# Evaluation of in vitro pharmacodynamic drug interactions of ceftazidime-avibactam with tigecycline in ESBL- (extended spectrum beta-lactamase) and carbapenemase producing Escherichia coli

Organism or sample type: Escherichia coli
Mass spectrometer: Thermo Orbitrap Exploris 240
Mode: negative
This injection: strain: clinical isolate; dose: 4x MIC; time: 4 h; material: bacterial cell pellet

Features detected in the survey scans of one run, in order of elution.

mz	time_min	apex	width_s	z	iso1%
73.0296	8.42	3.2e5	2	-	-
112.9858	8.42	2.8e5	26	-	-
123.9023	8.43	1.7e5	34	-	-
146.9662	8.44	1.8e6	6	-	-
250.9819	8.44	1.2e5	17	-	-
83.0252	8.47	4.9e5	7	-	-
179.0384	8.47	9.3e4	6	-	-
61.0183	8.48	1.7e6	4	-	-
73.0296	8.49	3.2e5	6	-	-
172.8322	8.49	1.2e5	4	-	-
89.0245	8.51	8.8e5	6	-	-
61.0182	8.52	1.9e6	8	-	-
127.0016	8.52	2.4e5	5	1	4
176.8264	8.54	1.2e5	6	-	-
65.0146	8.55	1.3e5	48	-	-
146.9662	8.56	1.6e6	13	-	-
168.8366	8.57	1.3e6	7	-	-
208.9349	8.57	1.6e5	22	-	-
286.1888	8.58	1.2e5	10	1	15
179.0384	8.59	1.0e5	6	-	-
89.0245	8.60	8.7e5	9	-	-
215.0676	8.60	1.5e5	6	1	12
173.8315	8.60	1.0e5	4	-	-
171.8345	8.63	1.1e5	7	-	-
136.8635	8.63	9.9e4	12	-	-
176.8264	8.64	1.8e5	10	-	-
358.1991	8.64	1.6e5	6	1	20
83.0252	8.65	4.8e5	6	-	-
197.8525	8.67	1.1e5	13	-	-
168.8365	8.69	1.6e6	7	-	-
134.8948	8.69	9.7e5	4	-	-
132.8681	8.69	4.1e5	18	-	-
136.8919	8.69	3.0e5	6	-	-
116.9287	8.69	1.3e5	12	-	-
174.8292	8.70	5.1e5	14	-	-
155.0020	8.70	2.8e5	32	-	-
195.8555	8.70	9.6e4	11	-	-
174.8274	8.71	2.2e5	14	1	22
194.9061	8.71	1.3e5	9	-	-
135.8950	8.71	1.0e5	9	-	-
158.9393	8.73	3.1e5	11	-	-
119.9472	8.73	2.6e5	23	-	-
121.9443	8.73	8.7e4	24	-	-
83.0252	8.74	6.3e5	8	-	-
244.0554	8.74	1.3e5	2	-	-
258.1825	8.75	6.0e5	4	1	18
159.0777	8.75	4.8e5	5	-	-
85.0296	8.75	2.0e5	2	-	-
352.2136	8.75	1.7e5	2	-	-
292.1670	8.75	1.5e5	4	-	-
143.9916	8.76	9.5e5	4	-	-
403.0007	8.76	8.7e5	3	-	-
567.0063	8.76	6.3e5	3	-	-
320.9972	8.76	5.3e5	2	-	-
241.0807	8.76	2.6e5	3	-	-
345.0160	8.76	2.1e5	4	-	-
299.0065	8.76	1.7e5	2	-	-
340.1857	8.76	1.6e5	2	-	-
61.2263	8.77	1.5e6	2	-	-
118.9697	8.77	1.4e6	6	-	-
365.0321	8.77	4.2e5	15	-	-
280.9788	8.78	1.9e6	7	-	-
387.0066	8.78	1.4e6	14	-	-
528.9849	8.78	5.8e5	7	-	-
282.9758	8.78	5.1e5	11	-	-
772.9960	8.78	4.3e5	8	-	-
358.9955	8.78	3.7e5	13	-	-
276.9920	8.78	2.2e5	6	-	-
605.0042	8.78	2.2e5	2	-	-
444.9853	8.79	2.2e6	7	-	-
526.9882	8.79	1.8e6	7	-	-
608.9909	8.79	1.0e6	8	-	-
690.9934	8.79	8.7e5	5	-	-
446.9822	8.79	7.8e5	5	-	-
610.9871	8.79	4.1e5	7	-	-
523.0014	8.79	3.6e5	9	-	-
117.2577	8.79	3.1e5	13	-	-
209.0045	8.80	2.1e6	16	-	-
756.0398	8.80	1.7e6	12	-	-
387.0400	8.80	1.5e6	13	-	-
872.0362	8.80	6.6e5	8	-	-
308.0310	8.80	2.9e5	17	-	-
440.9984	8.80	2.7e5	5	-	-
137.7594	8.80	2.6e5	13	-	-
717.0430	8.81	1.9e6	12	-	-
70.3380	8.81	1.9e6	12	-	-
838.5443	8.81	1.6e6	11	-	-
469.0496	8.81	1.2e6	3	-	-
797.5428	8.81	1.1e6	12	-	-
225.0243	8.81	9.1e5	14	-	-
305.0952	8.81	7.8e5	12	-	-
387.1297	8.81	7.6e5	14	-	-
79.4496	8.81	7.5e5	13	-	-
387.0480	8.81	6.2e5	17	-	-
469.1717	8.81	5.5e5	9	-	-
198.9757	8.81	5.0e5	6	-	-
96.7576	8.81	4.8e5	4	-	-
783.0255	8.82	1.2e6	12	1	18
831.0349	8.82	7.7e5	9	2	61
790.5355	8.82	3.6e5	7	-	-
88.5611	8.82	2.7e5	9	-	-
140.9950	8.83	2.0e6	6	-	-
292.0110	8.83	9.3e5	16	-	-
865.0281	8.83	4.6e5	15	-	-
826.0194	8.83	4.5e5	5	-	-
445.9886	8.83	3.7e5	6	-	-
143.0234	8.83	2.5e5	7	-	-
390.0345	8.84	5.6e5	11	-	-
76.2564	8.84	4.5e5	7	-	-
718.0463	8.84	3.7e5	12	-	-
457.0190	8.84	3.4e5	7	-	-
463.0126	8.84	2.7e5	7	-	-
839.0454	8.85	8.1e5	9	-	-
790.0336	8.85	7.1e5	11	-	-
223.0270	8.85	4.7e5	8	-	-
223.0129	8.85	4.2e5	3	-	-
117.2585	8.85	3.6e5	13	-	-
222.9755	8.85	3.2e5	8	-	-
551.0605	8.86	7.5e5	13	-	-
756.5414	8.86	6.1e5	11	2	49
61.3379	8.86	3.0e5	12	-	-
375.0159	8.86	2.3e5	14	-	-
70.4495	8.86	2.3e5	6	-	-
879.5456	8.87	1.5e6	11	-	-
447.0353	8.87	5.8e5	25	-	-
839.5465	8.87	3.7e5	6	-	-
222.9740	8.87	3.0e5	17	-	-
96.7577	8.88	5.0e5	11	-	-
469.1659	8.88	4.7e5	15	-	-
305.0036	8.88	3.3e5	11	-	-
386.9996	8.88	3.0e5	12	-	-
872.5378	8.89	5.4e5	9	-	-
621.0242	8.89	2.4e5	11	-	-
223.0127	8.91	4.6e5	4	-	-
387.0137	8.92	1.3e6	11	-	-
140.9939	8.93	2.2e6	13	-	-
304.9494	8.93	8.0e5	16	-	-
386.9208	8.93	7.2e5	12	-	-
468.8890	8.93	4.6e5	16	-	-
283.0288	8.93	4.4e5	19	-	-
469.0577	8.93	3.8e5	12	-	-
550.8538	8.93	2.9e5	16	-	-
143.0237	8.93	2.3e5	9	-	-
469.0013	8.94	3.7e5	7	-	-
881.0494	8.94	2.7e5	8	-	-
158.9393	8.94	2.5e5	9	-	-
305.0085	8.95	5.8e5	16	-	-
305.0138	8.96	1.1e6	8	-	-
223.0131	8.96	4.4e5	7	-	-
76.2565	8.96	3.6e5	2	-	-
253.2175	8.96	2.5e5	14	-	-
662.0614	8.97	3.7e5	6	-	-
457.0188	8.97	2.1e5	9	-	-
821.0026	8.97	1.7e5	11	-	-
498.0561	8.98	7.3e5	9	-	-
850.0233	8.98	4.4e5	11	-	-
529.0376	8.98	2.9e5	6	-	-
223.0276	8.98	2.7e5	13	-	-
463.0128	8.98	2.1e5	19	-	-
502.0632	8.99	9.3e5	7	-	-
88.0405	8.99	8.7e5	5	-	-
584.0655	8.99	7.0e5	6	-	-
580.0589	8.99	6.4e5	7	-	-
666.0686	8.99	5.2e5	7	-	-
744.0652	8.99	2.7e5	4	-	-
469.1721	8.99	2.3e5	7	-	-
223.0666	8.99	1.8e5	9	-	-
174.0508	9.00	2.1e6	7	-	-
141.0402	9.00	1.8e6	11	-	-
170.0437	9.00	1.5e6	7	-	-
338.0571	9.00	8.2e5	7	-	-
420.0604	9.00	8.0e5	9	-	-
416.0533	9.00	8.0e5	7	-	-
76.2565	9.00	3.1e5	5	-	-
427.0191	9.00	3.1e5	19	-	-
748.0715	9.00	2.6e5	6	-	-
305.0426	9.00	2.2e5	6	-	-
472.0041	9.00	2.2e5	14	-	-
305.0358	9.01	1.1e6	11	-	-
649.0090	9.01	4.7e5	19	-	-
172.9581	9.01	3.3e5	11	-	-
256.0539	9.01	3.2e5	7	-	-
334.0499	9.02	5.1e5	9	-	-
155.0327	9.02	2.1e5	7	-	-
92.0476	9.03	1.4e6	8	-	-
386.9260	9.03	3.6e5	9	-	-
768.0203	9.03	2.2e5	6	-	-
305.0380	9.04	3.9e5	5	-	-
304.9533	9.04	3.9e5	6	-	-
738.9995	9.04	2.6e5	6	-	-
509.0218	9.05	2.4e5	12	-	-
574.9934	9.05	2.0e5	12	-	-
88.0405	9.06	7.6e5	8	-	-
196.9945	9.06	4.4e5	8	-	-
323.0841	9.06	4.0e5	5	-	-
487.0901	9.06	2.4e5	6	-	-
610.9882	9.06	1.6e5	6	-	-
241.0808	9.07	1.3e6	6	-	-
143.9916	9.07	1.1e6	29	-	-
567.0063	9.07	6.2e5	18	-	-
